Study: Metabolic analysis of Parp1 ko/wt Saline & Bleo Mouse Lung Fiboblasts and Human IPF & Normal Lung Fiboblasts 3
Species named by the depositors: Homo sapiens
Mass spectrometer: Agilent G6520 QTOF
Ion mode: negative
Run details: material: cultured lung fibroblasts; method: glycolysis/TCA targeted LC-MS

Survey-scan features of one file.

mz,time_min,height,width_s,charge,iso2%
248.041,22.71,5.8e2,18,-,-
116.969,22.73,9.6e2,57,-,-
241.214,22.73,6.2e2,17,-,-
171.136,22.73,6.0e2,19,-,-
331.912,22.73,6.0e2,7,-,-
234.922,22.80,1.1e3,61,-,-
959.976,22.80,9.5e2,9,-,-
270.881,22.80,6.0e2,23,-,-
581.948,22.81,7.1e2,44,-,-
114.924,22.81,6.4e2,19,-,-
186.974,22.83,6.1e2,10,-,-
263.052,22.83,5.8e2,20,-,-
155.946,22.85,1.3e3,105,-,-
332.915,22.85,1.1e3,17,-,-
211.930,22.85,7.7e2,7,-,-
121.032,22.86,5.9e2,19,-,-
192.956,22.88,9.1e2,21,-,-
214.913,22.88,7.0e2,26,-,-
256.235,22.91,1.1e3,28,-,-
543.955,22.91,8.8e2,22,-,-
270.930,22.91,7.9e2,19,-,-
909.050,22.91,6.9e2,6,-,-
1005.956,22.91,6.5e2,5,-,-
978.969,22.91,6.1e2,10,-,-
284.266,22.93,9.4e2,53,-,-
143.107,22.93,6.0e2,21,-,-
209.930,22.96,7.4e2,7,-,-
194.907,22.98,1.1e3,23,-,-
132.937,23.00,1.3e3,67,-,-
211.926,23.01,5.8e2,11,-,-
426.025,23.03,6.6e2,15,-,-
298.999,23.03,6.3e2,9,-,-
1005.974,23.05,8.7e2,12,-,-
882.022,23.05,6.1e2,100,-,-
171.103,23.06,9.5e2,16,-,-
331.915,23.06,7.1e2,32,-,-
256.236,23.08,1.1e3,10,-,-
909.055,23.08,5.9e2,63,-,-
156.946,23.10,1.0e3,18,-,-
270.935,23.10,6.5e2,11,-,-
259.923,23.10,6.4e2,13,-,-
332.916,23.11,1.1e3,7,-,-
255.819,23.11,6.4e2,23,-,-
270.881,23.11,5.9e2,34,-,-
285.095,23.13,1.0e3,8,-,-
310.896,23.15,6.4e2,7,-,-
325.013,23.15,6.1e2,19,-,-
121.031,23.16,7.5e2,12,-,-
332.912,23.18,1.1e3,19,-,-
256.232,23.18,8.3e2,9,-,-
230.911,23.18,6.5e2,10,-,-
128.034,23.20,9.9e2,56,-,-
306.855,23.20,5.9e2,48,-,-
364.887,23.21,7.3e2,74,-,-
248.041,23.21,6.5e2,15,-,-
270.931,23.23,9.7e2,39,-,-
1005.969,23.23,8.4e2,76,-,-
171.138,23.23,6.1e2,22,-,-
288.908,23.25,1.6e3,143,-,-
959.975,23.25,1.4e3,15,-,-
1034.989,23.25,6.9e2,50,-,-
487.282,23.25,6.8e2,20,-,-
257.819,23.25,5.9e2,20,-,-
227.200,23.26,7.1e2,9,-,-
313.911,23.26,6.2e2,6,-,-
176.044,23.30,1.1e3,82,-,-
156.988,23.30,8.6e2,43,-,-
276.929,23.30,7.2e2,26,-,-
193.051,23.31,8.6e2,9,-,-
134.891,23.31,7.7e2,13,-,-
191.017,23.33,9.8e2,8,-,-
260.917,23.33,6.9e2,49,-,-
233.924,23.35,1.2e3,70,-,-
255.818,23.35,6.2e2,4,-,-
156.944,23.36,1.3e3,50,-,-
314.902,23.36,8.8e2,7,-,-
94.979,23.36,7.0e2,50,-,-
292.890,23.38,1.2e3,76,-,-
581.958,23.38,7.3e2,14,-,-
168.913,23.40,5.9e2,13,-,-
332.916,23.41,9.9e2,26,-,-
276.933,23.43,6.8e2,48,-,-
487.290,23.43,5.8e2,23,-,-
329.921,23.45,6.7e2,7,-,-
287.910,23.46,7.3e2,75,-,-
171.135,23.48,9.6e2,57,-,-
984.003,23.50,1.2e3,39,-,-
1063.019,23.50,8.3e2,47,-,-
248.973,23.50,7.6e2,8,-,-
263.049,23.50,6.6e2,19,-,-
212.922,23.50,6.2e2,17,-,-
299.001,23.50,5.8e2,12,-,-
314.909,23.51,8.0e2,8,-,-
314.903,23.53,8.5e2,18,-,-
270.935,23.58,9.3e2,9,-,-
156.942,23.58,8.6e2,13,-,-
171.101,23.58,8.4e2,27,-,-
693.969,23.58,7.5e2,14,-,-
331.919,23.58,6.5e2,26,-,-
728.996,23.58,5.8e2,16,-,-
709.942,23.60,7.3e2,8,-,-
208.071,23.60,7.1e2,49,-,-
191.019,23.61,1.3e3,92,-,-
192.956,23.63,8.3e2,67,-,-
285.096,23.65,1.2e3,16,-,-
248.887,23.65,5.9e2,12,-,-
157.122,23.66,1.2e3,22,-,-
299.004,23.68,6.4e2,4,-,-
253.215,23.68,6.1e2,5,-,-
186.971,23.70,6.9e2,13,-,-
248.040,23.71,7.0e2,10,-,-
276.929,23.73,9.2e2,20,-,-
284.268,23.73,6.9e2,10,-,-
1007.993,23.73,6.0e2,9,-,-
116.971,23.75,9.1e2,22,-,-
223.019,23.75,7.0e2,43,-,-
939.999,23.75,6.0e2,32,-,-
256.235,23.80,1.2e3,90,-,-
581.959,23.80,7.2e2,30,-,-
314.907,23.81,1.0e3,6,-,-
134.895,23.81,7.8e2,4,-,-
305.022,23.81,6.7e2,51,-,-
176.984,23.81,6.7e2,12,-,-
325.016,23.83,6.6e2,27,-,-
331.913,23.85,6.7e2,10,-,-
1008.007,23.86,7.5e2,11,-,-
134.891,23.86,6.3e2,6,-,-
157.122,23.88,1.1e3,22,-,-
227.201,23.88,6.1e2,39,-,-
193.053,23.90,1.0e3,59,-,-
310.900,23.90,6.6e2,7,-,-
208.071,23.91,9.6e2,65,-,-
115.075,23.91,6.9e2,53,-,-
248.970,23.93,8.3e2,31,-,-
255.822,23.93,6.9e2,14,-,-
288.908,23.95,1.6e3,109,-,-
257.922,23.95,1.4e3,14,-,-
338.985,23.95,7.4e2,8,-,-
209.934,23.96,9.8e2,6,-,-
197.807,23.96,6.2e2,19,-,-
313.906,23.98,7.9e2,14,-,-
112.985,23.98,6.4e2,5,-,-
257.818,23.98,5.8e2,37,-,-
281.248,23.98,5.7e2,7,-,-
314.909,24.00,1.1e3,12,-,-
984.006,24.01,1.1e3,21,-,-
94.980,24.01,8.3e2,23,-,-
996.273,24.01,7.3e2,8,-,-
194.908,24.03,7.5e2,7,-,-
230.916,24.03,5.9e2,9,-,-
259.920,24.06,1.1e3,38,-,-
299.005,24.06,6.7e2,41,-,-
214.915,24.08,8.8e2,16,-,-
856.974,24.08,5.9e2,16,-,-
234.921,24.11,1.2e3,46,-,-
156.943,24.11,8.2e2,6,-,-
281.245,24.15,8.0e2,8,-,-
246.887,24.15,6.4e2,7,-,-
173.077,24.15,6.0e2,90,-,-
143.106,24.16,7.4e2,29,-,-
285.100,24.18,1.2e3,46,-,-
1176.235,24.21,1.4e3,18,-,-
209.935,24.21,7.3e2,13,-,-
335.899,24.21,6.6e2,9,-,-
176.044,24.23,1.2e3,47,-,-
284.268,24.23,7.1e2,23,-,-
257.922,24.25,1.1e3,14,-,-
248.971,24.25,1.1e3,76,-,-
305.024,24.25,6.1e2,11,-,-
1007.999,24.25,6.1e2,25,-,-
276.933,24.26,6.9e2,45,-,-
249.039,24.28,1.5e3,27,-,-
246.892,24.28,6.8e2,10,-,-
338.897,24.28,6.2e2,17,-,-
194.905,24.30,8.7e2,25,-,-
338.988,24.35,7.8e2,26,-,-
260.917,24.35,6.9e2,46,-,-
116.969,24.38,1.0e3,127,-,-
331.918,24.38,6.6e2,35,-,-
197.806,24.40,7.6e2,20,-,-
270.880,24.40,6.7e2,19,-,-
234.920,24.41,9.8e2,10,-,-
310.899,24.41,7.3e2,38,-,-
233.925,24.43,1.0e3,11,-,-
132.937,24.43,6.7e2,18,-,-
115.076,24.45,6.8e2,21,-,-
314.909,24.46,9.5e2,6,-,-
192.904,24.46,6.0e2,25,-,-
311.909,24.48,8.0e2,83,-,-
364.889,24.50,5.8e2,8,-,-
119.136,24.51,1.1e3,9,-,-
176.984,24.51,6.7e2,18,-,-
156.987,24.53,5.8e2,24,-,-
978.972,24.55,7.6e2,38,-,-
882.023,24.55,6.4e2,87,-,-
241.217,24.58,6.1e2,19,-,-
305.019,24.58,5.8e2,8,-,-
263.053,24.60,6.2e2,11,-,-
335.901,24.63,7.2e2,71,-,-
292.889,24.65,1.2e3,15,-,-
192.956,24.65,8.7e2,27,-,-
299.001,24.66,6.1e2,17,-,-
259.920,24.68,1.1e3,72,-,-
272.884,24.68,6.5e2,26,-,-
248.041,24.70,7.1e2,17,-,-
364.884,24.70,6.9e2,11,-,-
186.975,24.73,6.4e2,31,-,-
332.914,24.75,1.3e3,61,-,-
194.904,24.75,8.6e2,7,-,-
157.122,24.76,1.2e3,67,-,-
337.897,24.76,7.5e2,68,-,-
284.264,24.78,6.6e2,23,-,-
143.107,24.80,6.7e2,50,-,-
581.957,24.81,6.4e2,32,-,-
276.930,24.83,7.6e2,24,-,-
208.067,24.86,8.0e2,15,-,-
195.808,24.86,6.1e2,7,-,-
155.946,24.88,1.4e3,142,-,-
209.934,24.88,1.0e3,60,-,-
338.986,24.88,6.7e2,17,-,-
984.003,24.93,1.2e3,40,-,-
176.043,24.93,9.4e2,10,-,-
306.075,24.93,9.3e2,30,-,-
256.236,24.95,1.1e3,38,-,-
396.863,24.95,6.5e2,25,-,-
305.022,24.96,6.7e2,14,-,-
1007.996,24.96,6.4e2,54,-,-
194.905,24.98,1.0e3,6,-,-
132.936,24.98,5.9e2,25,-,-
285.099,25.01,1.3e3,21,-,-
193.051,25.01,9.6e2,17,-,-
284.269,25.01,6.4e2,14,-,-
332.913,25.06,1.0e3,38,-,-
214.913,25.08,7.0e2,59,-,-
281.246,25.08,6.4e2,16,-,-
193.055,25.10,9.7e2,8,-,-
234.922,25.11,1.4e3,57,-,-
310.901,25.11,8.0e2,81,-,-
143.105,25.11,6.4e2,20,-,-
287.912,25.13,5.8e2,8,-,-
284.264,25.15,9.0e2,7,-,-
248.040,25.15,7.7e2,10,-,-
292.892,25.16,1.3e3,30,-,-
329.922,25.16,7.8e2,10,-,-
1010.022,25.18,8.6e2,20,-,-
173.077,25.18,6.1e2,29,-,-
193.051,25.20,9.7e2,9,-,-
331.917,25.21,7.4e2,38,-,-
364.887,25.21,6.9e2,19,-,-
827.984,25.25,1.3e3,43,-,-
157.122,25.25,1.1e3,11,-,-
785.976,25.25,1.1e3,6,-,-
755.981,25.25,1.0e3,69,-,-
1063.021,25.25,8.1e2,84,-,-
940.003,25.25,6.7e2,30,-,-
909.055,25.25,6.3e2,124,-,-
337.897,25.26,8.2e2,53,-,-
257.924,25.30,1.4e3,122,-,-
1080.009,25.30,7.4e2,186,-,-
208.072,25.31,6.6e2,8,-,-
234.922,25.33,1.1e3,20,-,-
364.891,25.36,6.5e2,15,-,-
171.102,25.36,6.1e2,40,-,-
260.918,25.38,7.4e2,34,-,-
276.931,25.41,8.3e2,24,-,-
248.041,25.43,6.5e2,10,-,-
191.021,25.45,1.1e3,8,-,-
581.958,25.46,6.2e2,16,-,-
984.004,25.48,1.1e3,38,-,-
115.076,25.48,7.3e2,46,-,-
305.022,25.50,8.5e2,21,-,-
186.973,25.50,7.9e2,31,-,-
94.981,25.50,7.4e2,18,-,-
285.098,25.51,1.2e3,8,-,-
882.023,25.51,6.6e2,23,-,-
364.885,25.51,5.9e2,9,-,-
233.924,25.53,1.3e3,43,-,-
332.915,25.53,9.7e2,15,-,-
314.906,25.55,1.2e3,48,-,-
325.013,25.55,6.4e2,16,-,-
194.904,25.56,9.2e2,17,-,-
248.973,25.60,7.6e2,9,-,-
329.922,25.60,6.8e2,34,-,-
137.935,25.60,6.2e2,30,-,-
396.861,25.60,5.9e2,18,-,-
209.933,25.61,9.8e2,18,-,-
129.089,25.61,6.0e2,45,-,-
115.076,25.61,5.7e2,6,-,-
284.267,25.65,9.0e2,36,-,-
785.975,25.65,7.8e2,19,-,-
887.987,25.65,6.2e2,12,-,-
173.079,25.65,5.9e2,10,-,-
234.921,25.66,1.3e3,49,-,-
325.020,25.66,7.0e2,7,-,-
313.907,25.66,6.2e2,25,-,-
171.102,25.70,8.0e2,21,-,-
331.917,25.70,7.5e2,44,-,-
171.136,25.70,6.4e2,58,-,-
978.977,25.70,6.0e2,38,-,-
263.050,25.71,9.3e2,18,-,-
335.897,25.71,7.7e2,12,-,-
223.016,25.73,6.2e2,12,-,-
287.908,25.73,6.2e2,32,-,-
299.003,25.73,5.8e2,10,-,-
173.076,25.80,6.0e2,14,-,-
194.905,25.83,9.2e2,14,-,-
211.927,25.83,6.1e2,9,-,-
288.908,25.86,1.6e3,66,-,-
256.235,25.88,9.9e2,17,-,-
380.908,25.91,5.9e2,15,-,-
693.970,25.91,5.7e2,17,-,-
285.098,25.95,1.4e3,21,-,-
276.929,25.95,8.0e2,16,-,-
248.971,25.95,7.1e2,31,-,-
331.914,25.95,6.3e2,11,-,-
959.984,25.96,1.4e3,26,-,-
132.937,26.01,6.0e2,14,-,-
194.907,26.03,1.4e3,6,-,-
396.863,26.03,7.0e2,15,-,-
325.017,26.03,6.5e2,26,-,-
209.932,26.06,1.1e3,12,-,-
260.917,26.06,7.2e2,40,-,-
1010.024,26.08,7.3e2,66,-,-
1080.018,26.08,6.0e2,18,-,-
306.076,26.10,8.0e2,27,-,-
311.908,26.11,7.3e2,63,-,-
246.889,26.11,6.2e2,57,-,-
263.055,26.13,5.9e2,15,-,-
256.236,26.15,9.4e2,49,-,-
276.931,26.15,8.2e2,20,-,-
305.024,26.15,7.2e2,16,-,-
728.995,26.15,6.2e2,19,-,-
193.053,26.16,1.2e3,51,-,-
270.938,26.16,7.1e2,19,-,-
335.902,26.16,6.2e2,36,-,-
195.033,26.16,6.0e2,9,-,-
176.044,26.18,1.3e3,96,-,-
194.905,26.18,9.3e2,12,-,-
1007.997,26.18,7.1e2,62,-,-
248.968,26.18,6.6e2,4,-,-
364.889,26.20,6.6e2,53,-,-
882.023,26.21,7.6e2,51,-,-
287.912,26.21,5.9e2,18,-,-
260.921,26.23,6.4e2,12,-,-
143.107,26.23,6.3e2,64,-,-
978.974,26.25,5.9e2,46,-,-
193.051,26.26,1.0e3,8,-,-
259.920,26.26,9.9e2,47,-,-
329.918,26.26,5.9e2,16,-,-
332.913,26.28,1.2e3,23,-,-
248.044,26.28,6.6e2,29,-,-
312.908,26.31,1.5e3,19,-,-
255.821,26.31,7.6e2,32,-,-
132.937,26.33,7.0e2,13,-,-
1034.990,26.35,9.0e2,158,-,-
306.071,26.35,7.1e2,22,-,-
115.075,26.35,6.4e2,24,-,-
233.925,26.36,1.1e3,39,-,-
171.101,26.36,6.6e2,33,-,-
314.908,26.40,8.6e2,16,-,-
1010.024,26.41,7.4e2,31,-,-
1063.023,26.41,7.2e2,12,-,-
257.817,26.43,6.7e2,40,-,-
311.911,26.43,6.0e2,9,-,-
292.890,26.48,1.3e3,21,-,-
959.980,26.51,1.1e3,29,-,-
156.944,26.53,1.4e3,78,-,-
234.923,26.53,1.2e3,19,-,-
233.923,26.53,9.5e2,39,-,-
325.021,26.53,6.2e2,9,-,-
838.629,26.53,5.9e2,10,-,-
248.040,26.55,7.9e2,16,-,-
781.033,26.58,5.7e2,11,-,-
299.005,26.60,6.7e2,13,-,-
214.916,26.60,5.8e2,17,-,-
285.098,26.61,1.5e3,39,-,-
186.970,26.61,7.0e2,15,-,-
285.045,26.65,6.9e2,14,-,-
292.890,26.66,1.4e3,16,-,-
325.015,26.66,5.7e2,28,-,-
1048.608,26.68,9.9e2,10,-,-
1063.016,26.68,9.4e2,38,-,-
208.071,26.68,9.2e2,85,-,-
116.970,26.68,9.1e2,36,-,-
1034.998,26.68,8.4e2,9,-,-
709.940,26.68,6.5e2,29,-,-
219.843,26.68,6.3e2,17,-,-
255.821,26.71,6.9e2,28,-,-
984.006,26.73,1.2e3,12,-,-
173.078,26.73,6.4e2,37,-,-
884.476,26.75,1.1e3,6,-,-
1048.508,26.75,9.3e2,10,-,-
1105.791,26.80,1.1e3,8,-,-
257.818,26.80,6.5e2,10,-,-
155.946,26.81,1.5e3,51,-,-
343.072,26.81,1.5e3,17,-,-
248.971,26.81,1.1e3,11,-,-
1080.002,26.81,1.0e3,5,-,-
986.683,26.81,9.3e2,7,-,-
134.892,26.81,6.9e2,17,-,-
